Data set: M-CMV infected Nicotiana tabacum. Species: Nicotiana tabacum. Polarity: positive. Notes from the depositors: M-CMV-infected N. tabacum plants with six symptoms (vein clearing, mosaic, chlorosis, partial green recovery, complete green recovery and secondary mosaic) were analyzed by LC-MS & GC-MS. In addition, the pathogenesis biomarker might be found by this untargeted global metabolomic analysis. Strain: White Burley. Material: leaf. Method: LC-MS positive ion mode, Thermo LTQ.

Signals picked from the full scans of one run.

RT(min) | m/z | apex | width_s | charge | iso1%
0.02 | 154.7 | 3.7e5 | 2 | - | -
0.02 | 137.0 | 2.1e5 | 2 | - | -
0.02 | 151.0 | 1.2e5 | 2 | - | -
0.02 | 182.9 | 8.0e4 | 2 | - | -
0.02 | 165.0 | 7.2e4 | 2 | - | -
0.53 | 147.1 | 1.2e5 | 5 | - | -
0.53 | 474.9 | 6.5e4 | 6 | - | -
0.54 | 248.1 | 1.2e5 | 3 | - | -
0.54 | 252.6 | 7.6e4 | 3 | - | -
0.54 | 176.9 | 6.6e4 | 6 | - | -
0.54 | 134.9 | 2.1e5 | 5 | - | -
0.54 | 194.2 | 2.0e5 | 5 | - | -
0.54 | 184.1 | 1.5e5 | 6 | - | -
0.55 | 146.2 | 9.5e5 | 4 | - | -
0.55 | 136.9 | 8.4e5 | 5 | - | -
0.55 | 234.7 | 8.1e5 | 5 | 1 | 14
0.55 | 180.8 | 5.2e5 | 5 | - | -
0.55 | 156.1 | 1.5e5 | 4 | - | -
0.56 | 166.7 | 3.9e6 | 5 | 1 | 3
0.56 | 122.9 | 3.9e6 | 5 | 1 | 13
0.56 | 150.9 | 1.5e6 | 5 | - | -
0.56 | 218.8 | 6.1e5 | 5 | - | -
0.56 | 105.0 | 5.1e5 | 5 | 1 | 15
0.56 | 184.6 | 4.0e5 | 5 | - | -
0.56 | 164.9 | 3.7e5 | 5 | - | -
0.56 | 152.0 | 3.7e5 | 5 | - | -
0.56 | 250.7 | 3.3e5 | 6 | 1 | 15
0.56 | 220.9 | 2.2e5 | 4 | 1 | 25
0.56 | 89.1 | 2.0e5 | 5 | - | -
0.56 | 232.9 | 1.9e5 | 4 | - | -
0.56 | 180.1 | 1.6e5 | 4 | - | -
0.56 | 248.8 | 1.3e5 | 6 | - | -
0.56 | 142.9 | 1.0e5 | 5 | - | -
0.56 | 216.9 | 7.1e4 | 5 | - | -
0.56 | 362.5 | 7.0e4 | 5 | - | -
0.56 | 264.8 | 7.0e4 | 4 | - | -
0.56 | 212.6 | 5.8e4 | 5 | - | -
0.57 | 138.8 | 4.5e6 | 5 | 1 | 2
0.57 | 120.9 | 9.5e5 | 5 | - | -
0.57 | 152.9 | 7.8e5 | 5 | 1 | 7
0.57 | 148.8 | 5.8e5 | 5 | - | -
0.57 | 194.8 | 4.9e5 | 5 | - | -
0.57 | 219.9 | 2.1e5 | 4 | - | -
0.57 | 119.0 | 2.1e5 | 5 | - | -
0.57 | 133.0 | 1.5e5 | 5 | - | -
0.57 | 249.9 | 1.4e5 | 5 | - | -
0.57 | 262.8 | 1.2e5 | 5 | - | -
0.57 | 178.9 | 1.1e5 | 5 | - | -
0.57 | 278.4 | 9.7e4 | 4 | - | -
0.57 | 246.9 | 8.6e4 | 4 | - | -
0.57 | 264.1 | 5.8e4 | 5 | - | -
0.57 | 156.9 | 1.9e5 | 3 | - | -
0.60 | 186.8 | 8.5e4 | 2 | - | -
0.60 | 317.2 | 6.9e4 | 3 | 1 | 21
0.61 | 321.0 | 9.6e4 | 2 | 1 | 19
0.61 | 337.0 | 8.4e4 | 2 | - | -
0.61 | 112.0 | 7.9e4 | 4 | - | -
0.61 | 550.9 | 6.8e4 | 2 | - | -
0.62 | 84.9 | 6.9e4 | 4 | - | -
0.62 | 626.7 | 1.9e5 | 2 | - | -
0.62 | 710.6 | 1.1e5 | 2 | 1 | 34
0.62 | 796.6 | 6.7e4 | 2 | - | -
0.63 | 290.9 | 7.4e5 | 2 | - | -
0.63 | 206.9 | 6.8e5 | 2 | - | -
0.63 | 168.8 | 5.7e5 | 2 | - | -
0.63 | 542.7 | 4.7e5 | 2 | 1 | 12
0.63 | 374.8 | 3.5e5 | 2 | - | -
0.63 | 458.7 | 3.0e5 | 2 | - | -
0.63 | 544.7 | 2.1e5 | 2 | 1 | 10
0.63 | 460.8 | 1.3e5 | 3 | 1 | 13
0.63 | 376.7 | 1.1e5 | 2 | - | -
0.63 | 712.7 | 9.3e4 | 2 | - | -
0.64 | 208.9 | 2.3e5 | 2 | 1 | 11
0.64 | 628.7 | 9.8e4 | 2 | - | -
0.64 | 253.0 | 2.1e5 | 3 | - | -
0.64 | 379.0 | 6.7e4 | 2 | - | -
0.64 | 219.1 | 5.9e4 | 1 | - | -
0.65 | 104.1 | 4.4e6 | 1 | 1 | 7
0.65 | 133.0 | 2.4e6 | 1 | - | -
0.65 | 225.1 | 8.1e5 | 1 | 1 | 11
0.65 | 185.0 | 5.3e5 | 1 | - | -
0.65 | 171.0 | 4.0e5 | 1 | 1 | 11
0.65 | 90.1 | 3.0e5 | 2 | - | -
0.65 | 175.0 | 2.4e5 | 1 | - | -
0.65 | 243.2 | 1.8e5 | 1 | 1 | 12
0.65 | 304.3 | 1.1e5 | 1 | - | -
0.65 | 156.1 | 6.5e4 | 1 | - | -
0.65 | 147.1 | 4.4e6 | 2 | - | -
0.65 | 134.0 | 7.2e5 | 2 | 1 | 7
0.65 | 293.0 | 4.5e5 | 2 | 1 | 12
0.65 | 292.2 | 1.0e5 | 3 | - | -
0.67 | 120.0 | 6.5e5 | 2 | 1 | 7
0.67 | 170.0 | 5.0e5 | 3 | - | -
0.67 | 339.2 | 2.2e5 | 3 | 1 | 15
0.67 | 204.3 | 1.9e5 | 4 | - | -
0.67 | 357.1 | 1.6e5 | 3 | 1 | 16
0.67 | 188.0 | 1.1e5 | 3 | - | -
0.67 | 307.0 | 1.1e5 | 2 | 1 | 13
0.67 | 187.2 | 9.9e4 | 3 | - | -
0.67 | 411.4 | 8.2e4 | 1 | - | -
0.67 | 338.4 | 8.1e4 | 3 | - | -
0.67 | 201.2 | 6.0e4 | 3 | - | -
0.67 | 89.0 | 5.8e4 | 28 | - | -
0.68 | 148.1 | 2.3e6 | 2 | 1 | 7
0.68 | 84.1 | 9.7e4 | 2 | - | -
0.68 | 356.2 | 6.5e4 | 3 | - | -
0.69 | 202.0 | 1.9e5 | 3 | 1 | 19
0.69 | 265.2 | 1.0e5 | 2 | 1 | 19
0.69 | 334.9 | 5.9e4 | 3 | 1 | 25
0.70 | 205.2 | 1.1e6 | 4 | 1 | 10
0.70 | 169.1 | 3.7e5 | 2 | - | -
0.70 | 176.1 | 1.1e5 | 2 | - | -
0.70 | 166.1 | 6.0e4 | 2 | - | -
0.70 | 198.1 | 4.3e5 | 3 | 1 | 9
0.70 | 163.1 | 1.8e5 | 5 | - | -
0.70 | 309.2 | 1.6e5 | 2 | - | -
0.70 | 145.1 | 7.9e4 | 2 | - | -
0.72 | 118.0 | 4.0e5 | 2 | 1 | 10
0.72 | 242.1 | 1.6e5 | 2 | 1 | 13
0.72 | 137.0 | 1.5e5 | 2 | - | -
0.73 | 191.1 | 2.7e5 | 2 | 1 | 12
0.73 | 138.0 | 1.6e5 | 2 | 1 | 15
0.73 | 154.1 | 6.6e4 | 3 | - | -
0.73 | 93.0 | 6.6e4 | 4 | 1 | 10
0.74 | 373.4 | 6.4e4 | 3 | - | -
0.74 | 374.3 | 1.7e5 | 3 | 1 | 18
0.75 | 116.0 | 7.2e5 | 2 | 1 | 12
0.75 | 86.0 | 2.6e5 | 2 | 1 | 8
0.75 | 231.0 | 9.3e4 | 2 | 1 | 11
0.75 | 434.1 | 1.0e5 | 3 | 1 | 14
0.77 | 272.1 | 1.7e5 | 2 | 1 | 14
0.77 | 98.0 | 1.6e5 | 2 | - | -
0.77 | 193.0 | 1.4e5 | 3 | 1 | 11
0.77 | 226.1 | 2.3e5 | 2 | 1 | 12
0.78 | 286.1 | 5.3e5 | 3 | 1 | 17
0.78 | 118.0 | 1.1e5 | 2 | - | -
0.79 | 131.1 | 4.1e5 | 2 | 1 | 9
0.80 | 210.1 | 7.8e5 | 3 | 1 | 9
0.82 | 175.1 | 2.5e5 | 2 | 1 | 11
0.82 | 174.2 | 1.1e5 | 2 | - | -
0.82 | 247.9 | 7.5e4 | 6 | - | -
0.82 | 255.1 | 3.7e5 | 2 | 1 | 13
0.83 | 144.1 | 1.4e5 | 2 | - | -
0.84 | 168.0 | 9.0e4 | 3 | - | -
0.84 | 179.1 | 5.8e4 | 2 | - | -
0.84 | 150.1 | 1.4e5 | 2 | - | -
0.85 | 102.0 | 4.3e5 | 2 | 1 | 9
0.85 | 84.0 | 2.9e5 | 3 | 1 | 11
0.86 | 247.3 | 8.3e4 | 2 | - | -
0.87 | 172.1 | 1.5e5 | 2 | 1 | 13
0.87 | 330.2 | 2.1e5 | 2 | 1 | 15
0.88 | 161.1 | 1.0e5 | 2 | 1 | 19
0.88 | 256.1 | 8.5e4 | 2 | 1 | 15
0.89 | 152.0 | 1.3e6 | 2 | 1 | 6
0.89 | 135.0 | 3.0e5 | 3 | - | -
0.89 | 322.0 | 1.6e5 | 3 | 1 | 20
0.90 | 136.0 | 3.1e6 | 2 | 1 | 8
0.92 | 330.2 | 1.6e5 | 2 | 1 | 14
0.94 | 146.1 | 3.2e5 | 2 | 1 | 7
0.95 | 244.1 | 3.2e5 | 2 | 1 | 12
0.95 | 487.2 | 6.2e4 | 2 | 1 | 20
0.95 | 118.0 | 2.2e6 | 2 | 1 | 6
0.96 | 515.4 | 3.7e5 | 2 | 1 | 30
0.97 | 130.1 | 6.8e4 | 2 | - | -
1.00 | 256.1 | 6.0e5 | 2 | 1 | 12
1.00 | 242.1 | 8.1e4 | 2 | 1 | 15
1.03 | 132.1 | 2.1e5 | 2 | - | -
1.03 | 192.1 | 7.9e4 | 2 | - | -
1.04 | 168.1 | 1.8e5 | 2 | - | -
1.07 | 149.1 | 1.7e6 | 2 | 1 | 10
1.08 | 170.0 | 4.8e6 | 2 | 1 | 9
1.08 | 515.4 | 8.2e5 | 2 | 1 | 28
1.08 | 338.9 | 2.3e5 | 2 | 1 | 24
1.09 | 240.2 | 1.6e5 | 2 | 1 | 19
1.10 | 142.1 | 6.6e4 | 2 | - | -
1.11 | 305.0 | 2.7e5 | 3 | 1 | 18
1.11 | 304.2 | 7.2e4 | 3 | - | -
1.11 | 153.0 | 1.7e7 | 2 | 1 | 7
1.13 | 150.1 | 2.2e5 | 2 | 1 | 17
1.15 | 179.1 | 3.3e5 | 2 | 1 | 20
1.15 | 240.2 | 1.7e5 | 2 | 1 | 20
1.15 | 356.1 | 6.8e4 | 2 | 1 | 36
1.16 | 515.4 | 2.1e5 | 2 | 1 | 28
1.16 | 326.0 | 6.8e4 | 2 | 1 | 16
1.17 | 163.1 | 4.1e7 | 2 | 1 | 11
1.17 | 361.0 | 7.6e4 | 2 | 1 | 26
1.17 | 323.6 | 6.7e4 | 2 | - | -
1.20 | 93.0 | 3.3e5 | 4 | 1 | 5
1.21 | 515.5 | 1.3e5 | 2 | 1 | 39
1.24 | 159.1 | 1.0e5 | 12 | - | -
1.26 | 515.4 | 3.2e6 | 2 | 1 | 29
1.26 | 258.2 | 1.9e5 | 2 | - | -
1.27 | 202.2 | 8.4e5 | 2 | 1 | 13
1.27 | 210.0 | 3.2e5 | 5 | 1 | 10
1.28 | 222.1 | 1.6e5 | 3 | - | -
1.29 | 324.1 | 6.5e4 | 3 | 1 | 36
1.30 | 179.1 | 4.8e5 | 2 | 1 | 18
1.30 | 357.3 | 1.8e5 | 1 | 1 | 22
1.31 | 332.3 | 1.9e5 | 2 | 1 | 19
1.31 | 161.0 | 3.4e6 | 2 | 1 | 14
1.31 | 124.0 | 2.3e5 | 3 | 1 | 8
1.31 | 439.1 | 6.2e4 | 2 | 1 | 25
1.32 | 515.4 | 1.8e6 | 2 | 1 | 29
1.33 | 130.0 | 1.6e5 | 2 | 1 | 15
1.33 | 147.1 | 7.7e4 | 2 | - | -
1.35 | 249.2 | 2.6e5 | 2 | 1 | 17
1.35 | 138.1 | 1.7e6 | 1 | 1 | 10
1.35 | 323.1 | 7.5e4 | 3 | - | -
1.36 | 186.1 | 5.2e6 | 1 | 1 | 10
1.36 | 371.1 | 5.1e5 | 2 | 1 | 25
1.36 | 185.2 | 1.1e5 | 3 | - | -
1.36 | 370.5 | 9.5e4 | 2 | - | -
1.37 | 182.1 | 8.5e5 | 2 | 1 | 13
1.37 | 367.1 | 1.3e5 | 2 | 1 | 26
1.38 | 245.1 | 7.4e5 | 2 | 1 | 13
1.38 | 267.2 | 6.1e4 | 2 | 1 | 15
1.41 | 256.1 | 2.3e5 | 2 | 1 | 11
1.41 | 330.2 | 6.8e4 | 2 | 1 | 21
1.42 | 136.0 | 5.9e4 | 3 | - | -
1.43 | 322.3 | 9.9e4 | 2 | 1 | 21
1.44 | 168.1 | 1.1e5 | 2 | - | -
1.45 | 205.1 | 1.7e5 | 2 | 1 | 13
1.45 | 188.1 | 6.1e4 | 2 | - | -
1.46 | 96.2 | 1.2e5 | 4 | - | -
1.47 | 132.0 | 2.6e6 | 2 | 1 | 7
1.51 | 135.0 | 2.4e7 | 2 | 1 | 7
1.51 | 269.0 | 9.7e5 | 2 | 1 | 17
1.51 | 268.3 | 1.5e5 | 3 | - | -
1.51 | 207.9 | 9.4e4 | 2 | - | -
1.51 | 590.1 | 8.1e4 | 2 | 1 | 17
1.52 | 265.9 | 3.2e5 | 2 | 1 | 13
1.53 | 132.1 | 4.1e6 | 2 | 1 | 8
1.54 | 262.9 | 5.9e4 | 2 | 1 | 22
1.56 | 168.0 | 4.6e5 | 2 | 1 | 15
1.56 | 284.1 | 2.9e5 | 2 | 1 | 15
1.56 | 126.0 | 7.2e4 | 2 | - | -
1.58 | 96.2 | 1.3e5 | 6 | - | -
1.62 | 88.1 | 9.2e4 | 2 | - | -
1.64 | 169.2 | 1.8e5 | 2 | 1 | 14
1.68 | 88.0 | 9.7e6 | 2 | 1 | 6
1.68 | 322.3 | 1.7e5 | 2 | 1 | 19
1.68 | 161.0 | 8.2e4 | 3 | - | -
1.68 | 211.0 | 6.2e4 | 2 | - | -
1.69 | 366.1 | 6.0e4 | 4 | 1 | 29
1.71 | 741.3 | 9.2e4 | 2 | - | -
1.71 | 168.1 | 6.8e4 | 2 | - | -
1.77 | 270.1 | 1.6e5 | 2 | 1 | 14
1.81 | 220.1 | 6.4e5 | 2 | 1 | 10
1.81 | 439.1 | 1.0e5 | 2 | 1 | 21
1.85 | 185.1 | 6.1e4 | 2 | - | -
1.86 | 322.2 | 6.7e4 | 2 | 1 | 22
1.87 | 243.3 | 1.8e5 | 2 | - | -
1.89 | 174.2 | 4.9e6 | 2 | 1 | 10
1.89 | 347.1 | 2.0e5 | 2 | 1 | 20
1.89 | 346.1 | 1.9e5 | 2 | - | -
1.89 | 173.2 | 2.0e6 | 2 | - | -
1.89 | 172.2 | 1.5e6 | 2 | - | -
1.89 | 171.2 | 6.1e5 | 2 | - | -
1.89 | 344.0 | 8.4e4 | 1 | - | -
1.91 | 166.0 | 6.3e6 | 2 | 1 | 10
1.91 | 330.9 | 4.1e5 | 2 | 1 | 20
1.91 | 188.1 | 7.5e4 | 2 | 1 | 22
1.91 | 444.0 | 5.9e4 | 2 | 1 | 34
1.94 | 96.2 | 2.6e5 | 7 | - | -
1.94 | 219.2 | 9.2e4 | 2 | 1 | 26
1.96 | 122.0 | 9.0e6 | 2 | 1 | 9
1.96 | 243.0 | 1.0e5 | 2 | 1 | 20
1.96 | 195.0 | 7.5e4 | 3 | - | -
1.96 | 260.2 | 2.1e5 | 2 | 1 | 15
1.96 | 400.0 | 7.8e4 | 3 | 1 | 28
2.00 | 334.1 | 2.4e5 | 2 | 1 | 15
2.02 | 348.1 | 1.4e5 | 2 | 1 | 22
2.02 | 184.1 | 7.7e4 | 2 | - | -
2.04 | 212.1 | 7.6e4 | 2 | - | -
2.05 | 316.4 | 3.3e5 | 2 | 1 | 19
2.07 | 261.2 | 7.5e4 | 2 | 1 | 15
2.09 | 265.2 | 1.0e6 | 2 | 1 | 16
2.09 | 220.1 | 3.4e5 | 2 | 1 | 13
2.12 | 250.2 | 2.0e5 | 2 | 1 | 16
2.12 | 96.1 | 3.0e5 | 3 | - | -
2.14 | 448.4 | 1.5e5 | 1 | 1 | 26
2.14 | 387.4 | 6.1e4 | 2 | - | -
2.15 | 475.3 | 6.0e4 | 2 | 1 | 32
2.16 | 280.1 | 9.5e4 | 5 | - | -
2.19 | 319.2 | 1.7e5 | 2 | 1 | 19
2.20 | 300.5 | 2.1e5 | 2 | 1 | 15
2.20 | 95.8 | 1.1e5 | 3 | - | -
2.20 | 599.6 | 1.1e5 | 1 | 1 | 33
2.21 | 161.0 | 2.7e5 | 2 | 1 | 15
2.23 | 488.2 | 5.9e4 | 2 | 1 | 37
2.24 | 210.1 | 8.3e6 | 2 | 1 | 13
2.24 | 419.1 | 1.5e6 | 2 | 1 | 27
2.24 | 232.2 | 9.1e4 | 2 | 1 | 19
2.25 | 209.3 | 9.6e5 | 2 | - | -
2.25 | 418.3 | 3.2e5 | 2 | - | -
2.26 | 205.1 | 1.1e6 | 2 | 1 | 13
2.26 | 95.6 | 7.8e4 | 3 | - | -
2.28 | 316.4 | 4.4e5 | 2 | 1 | 18
2.29 | 265.2 | 3.3e5 | 2 | 1 | 18
2.30 | 442.1 | 7.7e4 | 2 | 1 | 19
2.31 | 295.1 | 9.8e4 | 2 | - | -
2.31 | 351.2 | 9.2e4 | 2 | 1 | 27
2.31 | 256.1 | 7.1e4 | 2 | 1 | 14
2.32 | 130.1 | 8.0e5 | 2 | 1 | 10
2.33 | 300.4 | 2.0e5 | 2 | - | -
2.33 | 301.1 | 7.9e4 | 2 | - | -
2.33 | 599.6 | 7.4e4 | 2 | 1 | 33
2.36 | 231.2 | 1.2e5 | 2 | 1 | 17
2.37 | 318.2 | 1.2e5 | 2 | 1 | 18
2.40 | 442.0 | 6.9e4 | 2 | 1 | 18
2.40 | 190.1 | 6.0e4 | 2 | - | -
2.41 | 295.2 | 6.6e4 | 2 | - | -
2.45 | 219.2 | 7.7e4 | 2 | - | -
2.48 | 355.0 | 2.7e5 | 2 | 1 | 19
2.48 | 372.0 | 1.8e5 | 2 | 1 | 18
2.48 | 96.0 | 1.8e5 | 3 | - | -
2.48 | 193.1 | 8.5e4 | 2 | - | -
2.48 | 371.4 | 6.0e4 | 2 | - | -
2.48 | 377.2 | 6.0e4 | 2 | 1 | 20
2.50 | 466.3 | 6.2e4 | 3 | 1 | 24
2.52 | 114.0 | 5.2e5 | 2 | 1 | 8
2.52 | 227.1 | 7.8e4 | 1 | 1 | 20
2.53 | 95.6 | 1.1e5 | 9 | - | -
2.54 | 304.1 | 8.9e4 | 25 | - | -
2.54 | 300.2 | 7.5e4 | 2 | - | -
2.56 | 318.0 | 3.4e5 | 2 | 1 | 15
2.56 | 323.2 | 1.2e5 | 2 | - | -
2.56 | 181.1 | 8.9e4 | 4 | - | -
2.59 | 96.0 | 2.8e5 | 7 | - | -
2.61 | 198.1 | 2.3e5 | 2 | 1 | 25
2.62 | 197.0 | 7.0e5 | 2 | - | -
2.62 | 102.0 | 1.4e5 | 42 | - | -
2.62 | 195.9 | 1.1e5 | 23 | - | -
2.63 | 404.1 | 1.4e5 | 2 | 1 | 23
2.63 | 450.2 | 1.2e5 | 2 | 1 | 23
2.63 | 291.1 | 5.9e4 | 5 | 1 | 28
2.64 | 191.2 | 3.2e5 | 2 | - | -
2.64 | 187.0 | 2.0e5 | 3 | 1 | 16
2.64 | 359.0 | 1.7e5 | 2 | - | -
2.64 | 360.1 | 9.0e4 | 2 | 1 | 27
2.64 | 192.1 | 8.3e4 | 2 | - | -
2.65 | 169.1 | 3.2e6 | 2 | 1 | 22
2.65 | 254.1 | 7.8e4 | 2 | 1 | 21
2.65 | 168.3 | 3.7e5 | 2 | - | -
2.65 | 375.0 | 1.0e5 | 2 | - | -
2.66 | 185.1 | 9.3e6 | 2 | 1 | 10
2.66 | 368.9 | 2.1e6 | 2 | 1 | 19
2.66 | 207.1 | 7.9e5 | 2 | 1 | 12
2.66 | 391.0 | 7.7e5 | 2 | 1 | 20
2.66 | 202.0 | 4.6e5 | 2 | 1 | 14
2.66 | 368.1 | 3.7e5 | 2 | - | -
2.66 | 623.1 | 1.5e5 | 2 | 1 | 28
2.66 | 606.1 | 1.2e5 | 2 | 1 | 60
2.67 | 390.3 | 2.6e5 | 2 | - | -
2.68 | 367.5 | 8.8e4 | 2 | - | -
2.69 | 347.3 | 5.8e4 | 2 | - | -
2.70 | 195.9 | 8.9e4 | 5 | - | -
2.73 | 344.3 | 7.0e4 | 2 | 1 | 23
2.76 | 499.3 | 1.1e5 | 2 | 1 | 30
2.76 | 439.4 | 7.5e4 | 2 | 1 | 18
2.76 | 480.0 | 5.9e4 | 2 | - | -
2.77 | 200.1 | 2.6e7 | 2 | 1 | 12
2.77 | 398.9 | 5.9e5 | 2 | 1 | 15
2.77 | 400.8 | 3.4e5 | 2 | - | -
2.77 | 222.1 | 2.2e5 | 2 | 1 | 9
2.77 | 477.9 | 1.1e5 | 3 | 1 | 40
2.77 | 272.8 | 9.5e4 | 2 | - | -
2.77 | 851.8 | 8.1e4 | 2 | 1 | 37
2.77 | 402.9 | 7.8e4 | 2 | 1 | 23
2.77 | 849.8 | 6.4e4 | 2 | 1 | 48
2.77 | 331.2 | 6.3e4 | 2 | 1 | 29
2.79 | 95.6 | 9.5e4 | 2 | - | -
2.80 | 430.4 | 6.8e4 | 2 | 1 | 40
2.83 | 406.1 | 1.4e5 | 2 | 1 | 23
2.83 | 411.4 | 1.1e5 | 2 | 1 | 24
2.84 | 169.1 | 1.5e5 | 4 | - | -
2.84 | 312.1 | 8.7e4 | 2 | - | -
2.84 | 370.1 | 7.5e4 | 2 | 1 | 33
2.85 | 96.2 | 2.6e5 | 3 | - | -
2.85 | 257.1 | 9.1e4 | 2 | 1 | 16
2.85 | 252.1 | 8.2e4 | 2 | 1 | 15
2.86 | 219.2 | 1.5e5 | 2 | 1 | 22
2.88 | 288.1 | 5.1e5 | 2 | 1 | 16
2.88 | 293.2 | 1.2e5 | 2 | 1 | 17
2.89 | 204.1 | 9.8e4 | 2 | - | -
2.89 | 388.3 | 6.8e4 | 2 | - | -
2.91 | 700.2 | 1.3e5 | 2 | 1 | 37
2.91 | 312.1 | 1.2e5 | 2 | 1 | 28
2.91 | 705.5 | 7.6e4 | 2 | 1 | 41
2.91 | 217.2 | 2.4e5 | 2 | 1 | 18
2.92 | 338.1 | 5.8e4 | 2 | - | -
2.94 | 445.4 | 2.1e5 | 2 | 1 | 20
2.94 | 423.2 | 1.6e5 | 2 | 1 | 19
2.97 | 377.3 | 2.3e5 | 2 | 1 | 23
2.97 | 214.2 | 6.3e4 | 2 | 1 | 25
2.98 | 244.1 | 6.2e6 | 2 | 1 | 10
2.98 | 246.1 | 6.0e6 | 2 | 1 | 10
2.98 | 488.9 | 1.8e5 | 2 | - | -
2.98 | 490.8 | 1.4e5 | 2 | 1 | 22
2.98 | 486.9 | 1.2e5 | 2 | - | -
